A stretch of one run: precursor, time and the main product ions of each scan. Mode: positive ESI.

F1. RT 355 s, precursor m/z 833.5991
117.087 3
175.101 2
195.110 2
265.196 2
337.105 2
402.927 2
519.412 2
524.337 2
525.334 2
549.225 2
729.010 2
829.593 2
829.668 4
830.539 2
831.556 3
831.603 3
832.074 3
833.596 100

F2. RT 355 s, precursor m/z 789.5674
101.095 2
115.108 2
117.090 5
175.132 3
215.137 3
253.924 2
279.231 2
393.304 2
487.315 2
563.388 2
717.503 2
718.931 2
785.615 4
786.618 4
787.523 3
787.627 3
788.025 2
789.569 100

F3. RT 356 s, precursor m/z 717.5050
99.077 24
117.088 88
175.130 55
177.113 22
186.124 86
215.144 52
233.175 56
244.165 42
255.158 22
273.189 70
302.210 26
313.200 35
389.261 41
505.341 38
563.378 33
621.424 28
714.405 25
715.527 100

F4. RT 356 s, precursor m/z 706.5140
99.077 19
101.094 18
108.082 52
115.069 19
117.088 57
137.104 35
157.122 34
166.125 23
175.132 59
204.153 28
233.173 54
262.196 31
337.103 20
365.138 100
366.139 24
367.263 21
703.454 27
703.518 30

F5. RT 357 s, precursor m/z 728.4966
157.118 3
171.137 3
173.141 3
186.123 2
233.177 2
243.157 3
244.166 3
631.438 3
632.447 4
719.494 3
724.452 3
724.706 5
724.961 6
725.203 2
725.503 6
726.015 5
726.492 3
728.498 100

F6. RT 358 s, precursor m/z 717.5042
81.026 35
99.076 29
115.073 39
117.088 58
157.105 54
175.131 86
186.125 100
206.139 26
207.151 23
215.145 66
233.174 25
244.168 75
273.188 27
387.239 31
505.324 23
563.385 30
713.702 32
715.528 70

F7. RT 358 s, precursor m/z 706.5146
108.083 36
115.073 39
117.087 100
157.122 26
166.127 27
175.132 71
176.137 18
195.148 24
204.157 22
224.169 25
233.176 80
262.199 23
291.215 34
365.136 50
702.505 21
702.950 26
703.495 32
703.536 44

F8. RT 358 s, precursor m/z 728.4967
89.055 3
115.073 3
117.086 9
137.105 3
159.140 4
171.135 3
233.176 3
273.189 3
337.104 3
631.437 5
724.972 3
725.472 3
725.540 3
725.589 4
726.020 3
726.473 4
726.576 5
728.496 100

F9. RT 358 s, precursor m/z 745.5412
89.050 1
117.090 4
171.131 1
225.042 2
233.180 3
244.179 2
245.177 1
273.182 2
296.276 2
309.194 3
337.098 2
456.284 1
742.519 2
742.569 2
743.483 3
743.533 3
744.005 3
745.544 100

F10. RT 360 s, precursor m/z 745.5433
117.089 4
124.051 2
150.090 2
203.112 2
217.182 3
233.174 4
306.151 2
363.165 2
487.326 2
702.183 3
737.493 2
741.522 2
741.561 2
742.569 2
743.505 13
743.589 4
743.995 4
745.545 100

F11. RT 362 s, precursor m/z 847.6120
101.092 3
159.134 5
175.131 5
207.144 5
235.151 4
255.157 3
268.118 3
365.132 3
421.246 5
533.379 8
666.572 5
843.596 4
844.451 3
844.548 4
844.668 3
845.594 5
845.633 7
847.613 100

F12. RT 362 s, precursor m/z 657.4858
217.187 6
227.130 5
233.173 11
273.185 5
371.244 5
399.240 8
410.263 5
423.370 5
438.282 11
438.786 5
467.374 7
483.365 6
496.334 5
615.360 5
637.472 9
655.463 7
655.504 6
657.492 100

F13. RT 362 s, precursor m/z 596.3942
117.088 12
133.085 18
159.116 15
159.140 15
171.137 17
199.163 12
236.165 12
297.248 17
310.311 66
327.339 51
328.341 20
515.396 12
593.390 15
593.465 25
593.524 16
593.596 41
594.605 28
596.399 100

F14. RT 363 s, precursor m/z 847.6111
101.094 5
117.089 3
159.128 4
166.127 3
175.130 5
207.146 3
217.182 3
365.129 3
368.143 2
529.272 3
533.371 4
533.408 4
843.555 4
843.621 3
843.676 2
844.655 6
845.637 5
847.608 100

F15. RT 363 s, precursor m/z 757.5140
117.088 12
159.134 9
175.132 8
191.122 6
233.161 7
233.194 6
273.189 10
321.235 6
411.357 6
457.319 10
483.349 6
753.588 12
754.504 8
754.584 17
755.410 7
755.455 7
755.549 34
757.518 100

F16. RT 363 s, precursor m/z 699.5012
101.092 38
117.090 22
124.079 24
175.136 22
207.149 22
217.181 60
223.097 22
227.127 54
297.086 23
397.227 83
415.232 31
473.771 19
511.399 46
512.406 38
674.447 23
681.497 42
696.564 28
697.556 100

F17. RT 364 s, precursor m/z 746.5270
99.080 32
117.090 79
175.130 63
186.123 75
215.141 35
233.178 64
235.161 41
244.162 44
254.152 25
302.204 63
360.251 28
360.747 27
389.251 26
445.271 27
505.340 47
679.462 46
743.537 30
744.843 100

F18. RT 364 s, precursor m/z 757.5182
101.094 3
117.087 3
175.134 5
177.114 3
193.123 3
207.151 3
213.113 4
217.103 3
217.182 6
337.108 3
344.904 3
577.503 3
621.413 3
754.593 3
755.505 5
755.556 8
755.604 9
757.517 100

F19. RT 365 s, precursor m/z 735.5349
87.038 29
101.091 41
108.083 52
115.073 40
117.086 61
137.104 75
159.136 27
166.130 45
171.138 28
175.132 74
176.138 26
195.146 30
204.153 64
224.169 34
233.176 100
247.828 29
262.202 28
467.309 22

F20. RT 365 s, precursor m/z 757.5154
101.092 3
108.083 2
115.069 2
117.090 5
137.105 2
159.138 3
166.128 5
175.133 3
186.120 4
204.155 4
207.142 3
217.181 2
233.170 3
563.375 2
746.524 2
755.545 6
755.601 5
757.520 100

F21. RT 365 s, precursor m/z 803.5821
87.038 5
99.078 5
101.093 8
108.082 12
115.076 7
117.089 7
137.104 7
173.119 5
175.132 11
186.121 4
195.150 6
217.178 4
233.174 11
799.587 6
799.628 6
800.623 7
801.557 7
803.585 100

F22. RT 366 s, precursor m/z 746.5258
115.075 38
117.089 74
157.120 37
159.134 43
175.131 43
185.113 44
186.123 97
215.148 59
233.173 45
244.165 66
273.186 61
389.253 59
447.295 68
505.328 45
621.416 61
645.459 42
679.460 56
744.838 100

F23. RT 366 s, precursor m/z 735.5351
87.040 17
99.077 29
101.091 18
108.084 54
115.073 18
117.088 61
137.104 36
157.122 22
159.133 17
166.126 41
175.131 100
195.148 22
204.154 42
207.149 17
233.174 75
262.201 18
309.233 17
733.487 15

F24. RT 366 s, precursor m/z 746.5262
117.088 46
157.101 95
159.134 54
175.132 79
185.118 74
186.123 80
215.143 85
244.168 100
273.185 39
331.226 50
389.252 51
445.280 43
447.288 58
621.429 61
645.456 65
679.460 39
742.994 54
744.845 93

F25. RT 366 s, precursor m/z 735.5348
99.076 27
108.083 46
115.072 27
117.089 64
137.104 33
157.119 23
159.139 25
166.126 20
175.132 74
195.148 17
204.155 27
217.178 23
233.175 100
262.198 21
291.220 34
320.242 19
349.257 16
425.320 15

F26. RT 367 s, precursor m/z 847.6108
115.073 5
171.140 3
217.175 3
233.170 3
256.157 3
289.192 3
341.019 3
350.261 3
357.231 4
429.374 6
430.374 6
563.369 3
796.859 3
843.545 4
843.638 3
845.554 4
845.605 6
847.610 100

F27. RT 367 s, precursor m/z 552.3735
171.134 4
471.363 3
550.630 100
552.375 36

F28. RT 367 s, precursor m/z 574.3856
87.039 4
90.061 4
117.088 8
171.134 13
175.134 4
225.000 5
261.052 5
261.112 5
273.170 4
277.215 5
283.256 7
412.189 4
421.242 4
513.376 4
572.030 10
572.346 4
572.457 6
574.389 100

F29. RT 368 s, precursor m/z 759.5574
87.039 9
108.083 10
117.088 17
144.075 5
159.138 10
175.134 12
217.177 5
233.175 6
234.181 5
337.105 7
755.594 5
756.497 7
756.569 6
756.601 7
757.020 17
757.515 75
758.017 86
759.558 100

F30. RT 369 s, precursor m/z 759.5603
87.038 5
101.094 5
117.087 11
159.136 12
175.128 9
207.147 5
217.169 7
233.175 6
337.105 9
338.115 5
445.235 7
755.598 5
756.516 13
756.607 6
757.011 16
757.524 88
758.016 69
759.557 100

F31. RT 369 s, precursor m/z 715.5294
89.054 5
103.069 4
115.074 4
144.075 6
159.142 5
175.132 11
187.003 4
262.251 6
429.249 4
534.493 6
535.483 6
543.391 5
604.434 4
696.540 10
697.550 8
713.471 12
713.556 5
715.532 100

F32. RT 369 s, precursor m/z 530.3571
83.080 6
153.156 5
155.103 6
171.140 13
172.134 4
177.115 11
216.106 7
217.103 5
221.138 4
239.174 5
242.166 5
257.207 5
281.103 6
337.067 5
421.234 5
449.382 6
527.422 7
530.362 100

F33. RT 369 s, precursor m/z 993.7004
175.135 5
195.147 5
412.161 4
429.361 8
569.333 7
873.570 5
926.553 7
936.943 5
983.343 5
989.686 26
989.763 11
990.033 5
990.179 42
990.613 5
990.682 11
991.186 14
991.684 7
993.698 100

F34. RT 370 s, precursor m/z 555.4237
108.082 6
141.086 5
193.081 9
199.091 6
213.002 5
277.217 7
383.326 6
472.370 7
473.365 11
494.117 5
534.287 6
552.376 60
552.631 39
552.872 28
553.395 19
553.438 11
553.638 16
555.425 100

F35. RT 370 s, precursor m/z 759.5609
108.083 5
117.088 18
137.102 5
157.118 4
159.137 6
166.128 5
207.142 5
217.180 6
233.175 7
337.103 10
338.105 8
421.237 5
756.503 11
756.601 8
757.026 5
757.521 15
758.011 16
759.558 100

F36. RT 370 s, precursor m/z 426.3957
95.083 100
131.085 28
141.087 29
173.132 38
182.106 37
187.153 34
198.183 32
199.150 29
204.181 32
205.192 67
226.207 28
231.210 44
254.241 28
282.286 84
288.273 37
335.921 29
412.384 43
424.342 33

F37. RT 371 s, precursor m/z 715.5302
101.093 7
118.090 7
159.139 21
166.091 5
210.115 5
217.181 16
221.139 5
235.159 5
377.240 5
411.363 6
421.369 7
652.434 6
694.694 5
712.325 6
712.590 6
713.525 13
713.605 6
715.527 100

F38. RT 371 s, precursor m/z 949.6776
117.048 3
171.135 6
196.071 3
205.195 4
351.166 3
351.754 3
464.366 4
552.378 4
563.330 3
785.598 4
786.991 3
945.731 12
946.674 8
946.728 8
947.643 6
947.741 5
948.000 4
949.682 100

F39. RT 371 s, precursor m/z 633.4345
79.057 8
81.026 11
88.083 8
103.071 6
117.086 11
146.991 8
171.134 7
247.036 11
269.254 7
295.183 6
323.226 8
412.388 7
438.770 7
603.666 8
630.409 13
630.489 12
631.449 7
633.437 100

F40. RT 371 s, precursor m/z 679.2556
159.139 6
167.131 4
175.129 5
195.120 5
215.145 6
217.174 5
233.173 4
247.836 4
261.105 4
267.179 5
337.105 63
338.108 15
365.138 100
366.142 36
510.321 5
675.516 6
675.905 4
677.491 13

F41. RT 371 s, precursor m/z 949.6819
87.077 2
133.085 2
165.129 2
171.136 8
175.129 2
338.079 2
468.189 2
495.402 2
780.580 2
839.966 3
873.389 2
945.725 10
946.420 2
946.634 3
946.723 8
947.698 2
947.749 2
949.679 100

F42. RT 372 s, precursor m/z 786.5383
108.084 8
115.076 7
133.082 10
137.105 10
159.136 7
175.132 9
186.122 17
215.148 10
314.224 7
365.131 9
782.635 8
782.730 7
783.547 35
783.874 42
784.202 26
784.544 35
784.613 15
786.536 100

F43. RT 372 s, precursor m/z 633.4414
81.028 8
117.087 10
123.076 6
154.125 5
160.140 5
196.062 5
209.080 5
217.182 8
221.075 4
233.170 5
281.247 5
353.111 4
547.336 8
630.417 9
630.584 7
630.748 5
631.443 6
633.436 100

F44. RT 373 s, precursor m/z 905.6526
139.112 2
157.118 2
159.136 4
164.080 2
207.145 2
215.144 2
296.166 2
591.478 2
901.696 8
902.627 4
902.691 5
902.811 2
902.848 2
903.097 2
903.592 2
903.918 5
904.109 3
905.653 100

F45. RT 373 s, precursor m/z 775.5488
81.026 29
99.076 32
117.087 97
157.102 32
157.121 37
175.133 44
185.116 31
186.124 61
215.144 100
233.175 88
244.166 59
273.187 74
302.209 62
389.257 45
447.292 31
679.464 43
737.506 28
773.583 59

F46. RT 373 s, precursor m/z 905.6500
125.069 2
183.106 2
189.088 2
233.155 3
337.105 2
337.172 2
383.244 2
557.878 2
587.539 3
669.962 2
901.682 7
902.542 2
902.587 2
902.695 5
903.623 3
903.700 5
903.942 3
905.650 100

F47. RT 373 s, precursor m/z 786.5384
89.055 4
101.095 5
215.155 3
260.237 4
291.220 4
365.140 5
588.526 4
589.532 4
617.432 3
782.618 3
783.535 15
783.599 7
783.865 9
784.069 10
784.206 9
784.537 9
784.885 4
786.538 100

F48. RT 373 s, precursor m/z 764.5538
99.076 33
108.086 42
115.073 51
117.087 100
137.106 36
157.121 22
166.125 50
175.133 69
195.147 29
204.153 31
233.175 76
233.201 13
262.194 31
291.215 53
367.292 13
483.346 14
760.555 13
761.553 15

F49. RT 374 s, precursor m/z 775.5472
99.074 44
117.089 72
156.095 52
157.119 44
186.122 69
206.139 50
215.144 86
233.175 66
244.167 100
273.186 60
302.207 40
331.231 39
447.297 55
505.333 48
563.381 49
621.421 48
772.017 50
773.571 51

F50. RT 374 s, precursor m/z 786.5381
101.089 3
117.092 3
133.083 3
175.132 4
185.117 2
186.124 4
331.221 3
337.246 2
365.139 9
411.366 2
563.382 4
783.555 7
783.871 7
784.121 2
784.208 10
784.549 10
784.595 3
786.540 100

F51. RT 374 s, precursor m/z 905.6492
172.157 2
185.110 2
309.282 3
337.101 3
409.271 2
413.332 2
423.365 2
722.586 2
830.546 2
861.266 2
873.474 2
901.682 8
902.556 3
902.700 6
903.531 3
903.610 5
903.710 2
905.653 100

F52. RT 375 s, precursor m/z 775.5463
99.077 36
117.086 58
157.101 35
159.134 26
175.130 55
186.123 100
215.145 71
233.176 30
244.166 76
273.188 34
302.210 24
302.707 26
447.294 29
505.328 24
621.422 39
771.513 35
772.014 28
773.575 37

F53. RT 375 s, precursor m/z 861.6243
118.101 2
133.083 3
175.132 2
211.132 2
233.116 2
233.177 2
267.156 2
302.713 2
517.375 2
518.406 2
786.537 2
857.576 2
857.662 3
859.224 2
859.558 3
859.667 2
859.887 2
861.627 100

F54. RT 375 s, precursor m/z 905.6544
108.086 4
171.136 4
309.278 3
390.266 3
559.426 3
600.399 3
740.568 3
764.478 3
794.531 4
847.883 3
901.487 4
901.691 16
902.324 4
902.623 7
902.695 7
903.601 7
903.688 8
905.649 100

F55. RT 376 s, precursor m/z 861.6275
89.055 1
101.091 2
117.089 1
159.136 2
172.139 1
204.150 1
217.183 2
253.156 1
394.354 1
434.779 1
564.426 2
857.673 3
858.527 1
858.581 2
858.675 3
859.586 2
859.866 1
861.627 100

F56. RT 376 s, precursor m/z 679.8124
101.093 5
117.089 5
186.124 9
248.165 4
267.181 6
273.183 5
337.106 50
338.109 7
342.216 4
365.092 4
365.137 100
366.136 19
380.750 4
495.811 4
555.368 9
621.421 7
676.455 5
677.458 11

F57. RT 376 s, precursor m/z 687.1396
87.041 11
117.088 11
159.137 22
173.093 10
199.126 11
215.138 14
273.178 10
291.162 12
411.371 19
438.792 15
495.348 12
683.426 11
683.525 16
684.469 42
684.976 29
685.439 20
685.519 20
687.139 100

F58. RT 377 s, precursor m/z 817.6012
81.028 3
117.086 4
157.121 4
159.135 4
175.133 5
186.120 3
247.828 4
265.193 3
294.214 3
305.871 8
306.205 4
363.911 7
438.292 4
447.297 4
497.333 4
815.550 7
815.863 15
817.599 100

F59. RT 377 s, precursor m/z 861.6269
117.086 3
171.139 2
175.136 2
181.128 2
186.122 2
233.170 2
266.120 2
291.716 2
543.173 2
786.526 2
787.526 2
797.263 2
803.231 4
857.586 3
857.656 4
858.683 2
859.570 3
861.628 100

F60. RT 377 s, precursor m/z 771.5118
101.093 35
115.072 32
117.086 100
157.099 43
159.135 68
166.125 36
177.122 29
186.123 75
197.004 35
233.179 39
244.164 46
273.187 34
447.289 34
505.331 37
621.427 31
769.556 40
769.672 98
771.513 98

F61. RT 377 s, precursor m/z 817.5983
175.132 5
186.124 3
215.143 3
233.174 3
235.161 3
305.871 5
409.275 4
438.285 4
438.790 3
496.332 2
505.334 3
583.393 5
603.416 3
699.475 4
815.572 3
815.862 5
816.073 4
817.598 100

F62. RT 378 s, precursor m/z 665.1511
99.076 22
108.082 17
117.087 100
137.107 33
166.126 18
175.134 64
233.175 29
291.217 23
365.136 15
493.348 27
494.359 18
495.271 17
661.360 15
662.369 24
662.464 56
662.966 44
663.452 73
663.513 37

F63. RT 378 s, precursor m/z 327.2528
109.098 77
113.057 37
127.113 71
186.967 33
187.027 34
191.012 44
229.092 37
233.896 49
243.862 36
255.114 40
260.080 100
261.895 67
263.905 53
281.900 31
294.095 36
306.903 33
325.201 54
325.302 41

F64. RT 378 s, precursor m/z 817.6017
175.129 4
244.171 3
337.096 4
351.738 3
389.246 3
438.286 4
438.789 3
467.307 7
496.328 4
524.347 3
526.356 6
613.417 3
641.428 4
814.554 3
815.562 7
815.861 5
816.062 3
817.599 100

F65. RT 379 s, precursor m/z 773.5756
117.087 9
157.119 3
159.138 5
175.132 3
186.124 3
196.887 3
215.142 5
217.175 4
233.174 3
273.190 4
411.363 5
769.672 5
770.674 7
771.512 13
771.678 6
771.838 17
772.016 8
773.572 100

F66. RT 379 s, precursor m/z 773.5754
81.029 2
99.076 3
117.088 3
159.137 3
175.135 3
186.122 4
215.148 4
217.181 3
244.167 2
679.466 2
769.677 6
769.856 4
770.671 5
771.497 11
771.655 2
771.836 15
772.018 7
773.574 100

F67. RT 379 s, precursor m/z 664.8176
99.074 16
108.085 28
115.070 17
117.088 66
137.102 28
157.119 17
166.122 16
175.133 46
217.180 13
233.173 25
264.273 19
495.263 10
607.396 10
661.350 24
661.446 26
661.971 14
662.455 100
662.955 98

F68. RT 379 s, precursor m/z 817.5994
117.085 13
175.133 8
186.124 7
233.170 13
244.170 6
267.177 6
380.751 6
409.268 8
438.286 7
467.309 14
496.840 8
524.352 6
525.350 6
525.849 9
652.590 6
815.554 12
816.059 13
817.600 100

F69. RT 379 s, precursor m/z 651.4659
81.027 3
101.092 5
117.088 4
118.090 3
159.138 9
160.142 2
178.126 3
195.147 2
207.144 9
227.235 4
233.174 3
337.106 100
338.111 13
540.426 3
647.951 5
648.495 4
649.425 8
649.758 7

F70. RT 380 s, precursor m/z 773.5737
159.139 4
175.131 2
186.126 2
195.802 2
217.185 3
233.173 2
302.207 3
447.290 2
496.329 2
679.450 2
769.658 4
770.665 6
771.505 10
771.598 2
771.680 3
771.834 8
772.024 3
773.575 100

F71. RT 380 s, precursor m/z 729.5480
108.083 11
117.088 16
159.136 6
160.143 5
166.126 9
175.133 16
215.146 8
217.180 6
233.175 7
389.246 6
447.300 8
505.338 7
647.471 13
685.452 4
686.435 7
727.471 10
727.794 7
729.549 100

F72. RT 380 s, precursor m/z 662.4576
79.059 14
87.040 17
99.075 15
108.083 36
115.073 12
117.086 29
166.126 22
175.132 49
176.136 13
178.127 16
204.152 14
233.173 20
383.144 13
495.264 22
551.329 26
552.336 13
607.396 32
662.453 100

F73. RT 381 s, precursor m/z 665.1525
99.076 17
108.083 29
115.072 26
117.087 58
137.105 16
159.143 18
166.126 22
175.131 39
195.145 14
233.171 20
495.264 28
496.273 12
551.331 32
607.394 45
608.392 21
662.460 57
662.960 100
663.451 77

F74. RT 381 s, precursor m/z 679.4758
115.072 7
117.087 7
133.085 10
157.125 8
186.119 9
247.835 12
337.102 39
365.138 100
366.139 13
389.252 8
409.263 9
447.300 9
467.818 9
603.448 11
676.179 18
676.436 26
677.450 10
677.492 10

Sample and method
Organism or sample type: Homo sapiens
MS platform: maXis
Material: skin
Clinical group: healthy
Data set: DrugMetabolism
